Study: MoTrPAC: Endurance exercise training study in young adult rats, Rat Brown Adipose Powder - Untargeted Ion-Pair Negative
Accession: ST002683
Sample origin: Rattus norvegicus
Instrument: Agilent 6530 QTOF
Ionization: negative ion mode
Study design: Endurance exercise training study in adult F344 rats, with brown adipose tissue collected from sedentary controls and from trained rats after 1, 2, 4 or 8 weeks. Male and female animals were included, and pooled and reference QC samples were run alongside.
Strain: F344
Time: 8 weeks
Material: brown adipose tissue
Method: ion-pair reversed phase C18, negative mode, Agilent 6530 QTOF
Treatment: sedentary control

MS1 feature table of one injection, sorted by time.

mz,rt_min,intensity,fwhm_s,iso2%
477.184,11.69,7.6e3,5,-
357.312,11.69,3.5e3,8,-
168.990,11.71,7.0e3,5,-
784.148,11.74,3.3e3,6,-
485.334,11.77,2.7e3,8,-
465.228,11.79,2.9e3,5,-
339.302,11.80,1.1e4,8,-
401.899,11.82,7.4e3,33,-
725.119,11.82,2.9e3,6,-
259.002,11.84,2.8e3,6,-
822.134,11.84,2.7e3,5,-
741.809,11.90,6.0e3,28,-
180.990,11.90,3.2e3,10,-
244.986,11.94,5.6e3,9,-
826.786,11.94,5.1e3,27,-
357.312,11.94,3.5e3,10,-
571.854,11.97,6.9e3,29,-
911.764,11.97,4.8e3,23,-
343.260,11.97,4.5e3,8,-
996.742,11.97,3.7e3,23,-
1081.720,11.97,3.1e3,24,-
276.993,11.97,2.9e3,7,-
486.876,11.99,8.2e3,29,-
656.832,11.99,7.7e3,28,-
820.769,12.02,4.5e3,27,-
143.992,12.02,3.1e3,9,-
141.017,12.04,4.4e3,10,-
463.015,12.04,4.0e3,12,-
381.011,12.05,7.4e3,11,-
219.978,12.07,9.6e3,9,-
299.006,12.07,7.9e3,9,-
222.953,12.07,5.8e3,9,-
301.981,12.07,5.7e3,7,-
374.993,12.07,5.1e3,8,-
465.988,12.07,3.6e3,9,-
461.108,12.09,5.4e3,5,-
383.985,12.09,4.5e3,9,-
456.998,12.09,3.0e3,11,-
310.905,12.10,6.3e3,16,-
480.860,12.10,4.3e3,20,-
524.105,12.10,3.7e3,6,-
377.968,12.10,3.2e3,7,-
644.798,12.10,3.1e3,13,-
432.272,12.12,7.5e3,8,-
565.838,12.12,5.0e3,29,-
395.882,12.14,6.7e3,23,-
814.754,12.14,3.1e3,11,-
559.821,12.14,2.9e3,13,-
836.150,12.17,9.8e3,7,16
858.131,12.17,3.2e3,6,-
650.815,12.20,5.5e3,28,-
735.792,12.24,4.1e3,39,-
389.241,12.27,4.8e3,8,-
119.036,12.27,2.5e3,6,-
427.355,12.29,3.2e3,5,-
430.329,12.30,4.6e3,6,-
386.230,12.30,2.8e3,6,-
276.994,12.34,3.2e3,9,-
210.150,12.37,6.4e3,7,-
307.112,12.37,6.2e3,5,-
370.108,12.37,6.0e3,5,-
343.260,12.37,2.7e3,6,-
905.747,12.40,3.4e3,61,-
990.724,12.40,2.9e3,69,-
387.021,12.40,2.5e3,56,-
414.261,12.47,9.5e3,6,-
850.165,12.47,6.3e3,7,14
924.125,12.47,4.1e3,6,-
1009.104,12.47,2.9e3,6,-
405.228,12.49,3.1e3,5,-
932.546,12.50,4.2e3,7,-
294.985,12.59,3.5e3,4,-
495.030,12.62,2.9e3,39,-
451.031,12.64,3.2e3,13,-
684.238,12.64,3.0e3,9,-
760.479,12.65,1.3e4,6,19
682.224,12.65,7.9e3,6,-
767.202,12.65,6.4e3,6,-
599.261,12.65,6.3e3,10,14
704.417,12.65,4.3e3,4,-
510.255,12.65,4.1e3,5,-
776.475,12.65,4.1e3,6,-
852.180,12.65,3.9e3,6,-
937.156,12.65,3.8e3,6,-
454.050,12.67,2.7e3,6,-
497.026,12.72,2.6e3,6,-
523.028,12.75,2.8e3,12,-
392.187,12.77,1.2e4,6,-
579.025,12.77,3.0e3,15,-
463.023,12.79,2.9e3,29,-
479.025,12.79,2.8e3,25,-
679.036,12.79,2.6e3,11,-
505.016,12.79,2.6e3,13,-
599.018,12.80,2.9e3,11,-
671.031,12.82,2.8e3,20,-
481.024,12.82,2.7e3,17,-
571.030,12.84,2.5e3,22,-
864.181,12.85,6.6e3,6,-
677.029,12.87,3.5e3,16,-
431.288,12.87,2.6e3,8,-
607.032,12.89,3.5e3,21,-
423.011,12.89,3.1e3,53,-
683.041,12.89,3.0e3,18,-
573.036,12.90,3.7e3,23,-
651.042,12.92,3.5e3,20,-
655.034,12.95,3.9e3,18,-
421.010,12.95,3.2e3,11,-
625.029,12.97,3.8e3,25,-
713.040,12.97,2.7e3,5,-
449.014,12.97,2.6e3,23,-
735.044,12.99,2.8e3,22,-
447.015,12.99,2.6e3,20,-
445.015,12.99,2.5e3,20,-
675.035,13.00,3.3e3,24,-
507.026,13.00,2.8e3,27,-
558.328,13.02,7.8e3,5,-
567.023,13.02,4.0e3,25,-
555.353,13.02,3.3e3,4,-
428.277,13.02,3.2e3,6,-
469.021,13.04,4.1e3,44,-
529.027,13.05,5.0e3,22,-
473.012,13.07,4.2e3,22,-
401.339,13.07,3.6e3,6,-
491.017,13.07,3.3e3,23,-
584.030,13.07,2.7e3,19,-
343.260,13.09,3.6e3,8,-
441.005,13.09,3.6e3,29,-
493.022,13.09,3.5e3,24,-
479.015,13.09,3.2e3,42,-
449.021,13.09,2.7e3,10,-
789.036,13.09,2.6e3,18,-
143.108,13.10,5.7e3,5,-
465.017,13.10,3.7e3,33,-
332.183,13.10,3.6e3,4,-
421.012,13.10,2.8e3,26,-
608.033,13.10,2.8e3,25,-
431.018,13.10,2.5e3,17,-
385.271,13.12,6.6e3,5,-
561.025,13.12,4.8e3,9,-
547.023,13.12,4.6e3,15,-
467.016,13.12,3.7e3,30,-
761.039,13.12,3.1e3,21,-
457.016,13.12,2.6e3,5,-
251.096,13.14,7.7e3,5,-
533.025,13.14,5.1e3,25,-
631.033,13.14,4.7e3,11,-
557.029,13.14,4.5e3,41,-
493.015,13.14,3.8e3,29,-
755.035,13.14,3.2e3,9,-
811.052,13.14,2.6e3,6,-
519.023,13.15,5.4e3,45,-
585.030,13.15,4.8e3,25,-
541.020,13.15,4.6e3,15,-
557.034,13.15,4.5e3,7,-
497.018,13.15,4.3e3,39,-
461.013,13.15,3.0e3,29,-
433.009,13.15,2.9e3,62,-
664.034,13.15,2.6e3,20,-
413.004,13.15,2.6e3,33,-
570.023,13.15,2.6e3,42,-
579.028,13.17,6.9e3,46,-
505.015,13.17,5.9e3,52,66
561.030,13.17,5.5e3,26,-
609.033,13.17,5.3e3,33,-
531.023,13.17,5.2e3,41,-
575.027,13.17,5.0e3,50,-
473.010,13.17,4.7e3,32,-
539.021,13.17,4.6e3,55,-
455.015,13.17,3.9e3,43,-
795.037,13.17,3.7e3,13,-
375.179,13.17,3.4e3,5,-
457.010,13.17,3.3e3,26,-
498.290,13.17,3.2e3,6,-
481.018,13.17,3.1e3,14,-
453.010,13.17,2.9e3,44,-
583.031,13.19,7.8e3,41,-
555.017,13.19,6.9e3,42,-
587.023,13.19,6.7e3,52,-
565.027,13.19,6.0e3,47,-
547.027,13.19,5.8e3,43,-
613.026,13.19,5.7e3,64,-
591.032,13.19,5.6e3,45,-
655.040,13.19,5.6e3,35,-
599.029,13.19,5.5e3,18,-
611.033,13.19,5.4e3,46,-
647.036,13.19,5.4e3,39,-
378.154,13.19,5.1e3,5,-
517.015,13.19,5.1e3,52,-
545.026,13.19,4.9e3,58,-
499.020,13.19,4.8e3,26,-
649.031,13.19,4.7e3,33,-
503.014,13.19,4.6e3,50,-
509.022,13.19,4.3e3,24,-
477.013,13.19,3.7e3,45,-
471.013,13.19,3.4e3,9,-
463.016,13.19,3.3e3,14,-
449.014,13.19,3.2e3,9,-
445.008,13.19,3.2e3,29,-
401.006,13.19,3.0e3,44,-
425.006,13.19,2.8e3,32,-
523.011,13.20,5.5e3,51,-
641.037,13.20,5.3e3,44,-
559.029,13.20,5.3e3,45,-
527.021,13.20,4.8e3,67,-
705.042,13.20,4.8e3,32,-
511.020,13.20,4.5e3,39,-
475.009,13.20,3.4e3,31,-
451.010,13.20,3.2e3,16,-
459.014,13.20,3.0e3,35,-
443.011,13.20,2.6e3,16,-
569.025,13.22,8.0e3,39,-
627.031,13.22,6.5e3,64,-
1081.719,13.22,6.3e3,45,-
595.029,13.22,6.2e3,49,-
741.040,13.22,6.0e3,57,-
549.019,13.22,6.0e3,59,-
487.018,13.22,6.0e3,50,-
677.034,13.22,5.8e3,65,-
673.038,13.22,5.2e3,66,-
533.027,13.22,5.1e3,9,-
543.026,13.22,5.1e3,25,-
643.041,13.22,5.0e3,10,-
653.039,13.22,4.9e3,46,-
621.036,13.22,4.8e3,55,-
483.013,13.22,4.1e3,45,105
495.016,13.22,4.0e3,55,-
489.015,13.22,3.3e3,44,-
532.022,13.22,2.8e3,40,-
865.045,13.22,2.5e3,9,-
537.019,13.24,8.0e3,46,-
691.037,13.24,5.7e3,61,-
593.030,13.24,5.3e3,49,-
671.039,13.24,4.9e3,60,-
603.031,13.24,4.8e3,51,-
513.020,13.24,4.1e3,65,-
437.018,13.24,2.8e3,51,-
652.041,13.24,2.6e3,15,-
861.051,13.24,2.6e3,19,-
648.041,13.24,2.6e3,22,-
631.025,13.25,5.9e3,62,-
563.024,13.25,5.5e3,30,-
589.034,13.25,5.1e3,44,-
577.026,13.25,5.0e3,32,-
535.019,13.25,4.8e3,48,-
607.034,13.27,5.2e3,30,-
521.019,13.27,4.7e3,37,-
807.038,13.27,3.3e3,19,-
562.031,13.27,2.9e3,53,-
636.035,13.27,2.9e3,40,-
598.029,13.27,2.7e3,9,-
592.034,13.27,2.6e3,8,-
551.026,13.29,6.7e3,49,67
623.034,13.29,5.3e3,52,-
819.050,13.29,4.0e3,47,-
439.007,13.29,3.5e3,32,-
811.044,13.29,3.1e3,24,-
863.056,13.29,2.8e3,50,-
633.033,13.30,6.6e3,43,-
581.024,13.30,6.0e3,47,-
639.036,13.30,5.8e3,57,-
605.028,13.30,5.5e3,25,-
567.018,13.30,5.3e3,42,-
529.021,13.30,4.9e3,34,-
785.046,13.30,4.9e3,48,-
561.024,13.30,4.9e3,29,-
533.020,13.30,4.5e3,25,-
543.022,13.30,4.4e3,12,-
652.037,13.30,3.3e3,43,-
622.033,13.30,2.9e3,20,-
598.036,13.30,2.8e3,32,-
604.037,13.30,2.5e3,28,-
601.029,13.32,7.4e3,44,-
615.032,13.32,6.9e3,46,-
619.027,13.32,6.7e3,51,-
501.021,13.32,4.6e3,36,-
594.032,13.32,2.7e3,29,-
588.022,13.32,2.6e3,7,-
865.058,13.32,2.5e3,44,-
573.028,13.33,4.7e3,27,-
685.038,13.33,4.6e3,55,-
499.015,13.33,3.9e3,24,-
459.006,13.33,3.1e3,36,-
608.041,13.33,3.0e3,21,-
618.031,13.33,2.5e3,10,-
625.034,13.35,5.7e3,49,-
661.037,13.35,5.6e3,45,-
597.031,13.35,5.4e3,53,-
773.044,13.35,4.6e3,52,-
799.048,13.35,3.8e3,49,-
465.011,13.35,3.1e3,22,-
455.006,13.35,2.9e3,22,-
1122.997,13.35,2.5e3,26,-
643.034,13.37,5.6e3,43,-
585.019,13.37,4.9e3,34,-
635.032,13.37,4.9e3,55,-
823.049,13.37,3.8e3,48,-
509.014,13.37,3.7e3,17,-
833.049,13.37,3.5e3,31,-
614.029,13.37,3.5e3,48,-
829.054,13.37,3.3e3,20,-
463.006,13.37,3.3e3,23,-
827.048,13.37,3.3e3,52,-
600.028,13.37,3.3e3,35,-
744.051,13.37,2.7e3,9,-
795.043,13.38,4.3e3,21,-
805.043,13.38,4.1e3,27,-
525.016,13.38,3.9e3,18,-
628.034,13.38,3.5e3,52,-
696.044,13.38,2.7e3,26,-
622.041,13.38,2.7e3,29,-
705.033,13.40,4.9e3,34,-
755.046,13.40,4.8e3,34,-
731.041,13.40,4.2e3,33,-
596.032,13.40,3.8e3,42,-
869.060,13.40,3.3e3,63,-
654.040,13.40,2.8e3,30,-
665.038,13.42,5.6e3,40,-
663.030,13.42,5.2e3,68,-
783.053,13.42,4.5e3,50,-
541.012,13.42,4.1e3,24,-
471.008,13.42,3.4e3,31,-
837.051,13.42,3.4e3,51,-
648.036,13.42,3.4e3,15,-
419.001,13.42,3.3e3,36,-
602.029,13.42,3.2e3,34,-
867.056,13.42,2.6e3,48,-
703.043,13.43,5.3e3,50,-
775.039,13.43,4.6e3,28,-
646.034,13.43,4.3e3,45,-
793.053,13.43,3.8e3,31,-
807.046,13.43,3.7e3,15,-
658.042,13.43,3.6e3,47,-
817.046,13.43,3.6e3,40,-
634.034,13.43,3.5e3,42,-
672.044,13.43,3.2e3,42,-
640.038,13.43,3.1e3,26,-
710.050,13.43,3.1e3,17,-
662.039,13.43,3.1e3,31,-
851.054,13.43,3.0e3,50,-
855.056,13.43,2.9e3,52,-
437.005,13.43,2.9e3,11,-
857.058,13.43,2.9e3,35,-
606.027,13.43,2.8e3,19,-
449.150,13.43,2.7e3,4,-
618.024,13.43,2.5e3,27,-
651.031,13.45,6.4e3,47,-
629.031,13.45,6.0e3,57,-
645.030,13.45,5.9e3,68,-
599.022,13.45,5.9e3,58,-
458.240,13.45,5.2e3,5,-
515.021,13.45,5.1e3,51,-
771.044,13.45,4.7e3,48,-
573.017,13.45,4.6e3,31,-
545.015,13.45,4.0e3,23,-
561.019,13.45,3.9e3,8,-
793.046,13.45,3.8e3,32,-
616.035,13.45,3.7e3,38,-
684.046,13.45,3.3e3,27,-
831.055,13.45,3.3e3,32,-
756.042,13.45,3.0e3,11,-
716.047,13.45,3.0e3,20,-
859.060,13.45,2.6e3,36,-
854.194,13.47,1.2e4,6,17
939.172,13.47,9.3e3,6,-
1029.575,13.47,7.0e3,4,-
1051.557,13.47,6.9e3,4,-
1024.149,13.47,6.8e3,6,-
659.037,13.47,5.4e3,49,-
596.287,13.47,5.4e3,5,-
1109.125,13.47,5.3e3,6,-
657.036,13.47,5.2e3,53,-
791.044,13.47,5.1e3,40,-
707.038,13.47,5.0e3,56,-
1136.535,13.47,4.9e3,4,-
739.040,13.47,4.9e3,48,-
667.038,13.47,4.8e3,49,-
777.041,13.47,4.7e3,54,-
655.029,13.47,4.7e3,14,-
757.042,13.47,4.7e3,52,-
699.034,13.47,4.6e3,59,-
717.040,13.47,4.5e3,47,-
1194.104,13.47,4.1e3,6,-
507.008,13.47,4.0e3,20,-
815.049,13.47,3.7e3,47,-
666.038,13.47,3.4e3,40,-
680.041,13.47,3.2e3,35,-
892.211,13.47,3.2e3,6,-
608.031,13.47,3.2e3,27,-
847.054,13.47,3.1e3,46,-
690.048,13.47,3.1e3,26,-
588.030,13.47,2.8e3,31,-
698.051,13.47,2.7e3,16,-
729.040,13.48,5.6e3,47,77
711.036,13.48,5.2e3,56,-
491.008,13.48,4.5e3,36,-
555.354,13.48,4.4e3,4,-
795.048,13.48,3.8e3,25,-
811.053,13.48,3.5e3,36,-
511.014,13.48,3.2e3,14,-
656.044,13.48,3.1e3,24,-
